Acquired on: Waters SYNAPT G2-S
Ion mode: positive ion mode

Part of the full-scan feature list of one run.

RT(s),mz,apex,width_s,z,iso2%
43,458.2963,3.9e3,14,-,-
44,333.1718,3.7e3,52,-,-
46,520.1350,5.3e4,70,-,-
46,542.1170,1.4e4,71,1,-
46,458.2319,6.6e3,19,-,-
46,371.1874,4.1e3,13,-,-
46,174.9912,3.3e3,8,-,-
47,365.2662,1.2e4,26,-,-
47,393.2975,5.5e3,11,-,-
47,1020.7759,3.8e3,26,-,-
47,452.2814,3.6e3,18,-,-
47,139.0505,3.4e3,26,-,-
48,455.0818,3.9e3,30,-,-
48,475.3191,3.7e3,31,-,-
48,617.3223,3.6e3,6,-,-
48,767.3451,3.2e3,7,-,-
50,441.1245,4.2e3,16,-,-
52,679.4576,4.1e3,11,-,-
52,499.3373,3.5e3,9,-,-
52,565.5172,3.5e3,5,-,-
52,582.4022,3.1e3,15,-,-
53,523.3380,3.4e3,6,-,-
54,558.0909,9.3e3,70,-,-
54,325.1635,4.9e3,40,-,-
54,487.2732,4.6e3,8,-,-
54,310.1718,3.9e3,11,-,-
54,370.4317,3.8e3,41,-,-
54,286.8944,3.7e3,32,-,-
55,451.1593,3.8e3,65,-,-
56,846.6507,3.7e3,21,-,-
56,611.4232,3.5e3,7,-,-
57,511.3267,1.1e4,5,-,-
59,378.2088,3.6e3,19,-,-
59,358.2414,3.4e3,13,-,-
60,691.4274,4.2e3,25,-,-
61,497.3895,6.5e3,10,-,-
61,483.3641,5.8e3,38,-,-
61,543.1163,3.4e3,10,-,-
61,547.2327,3.2e3,11,-,-
62,531.2370,4.6e3,29,-,-
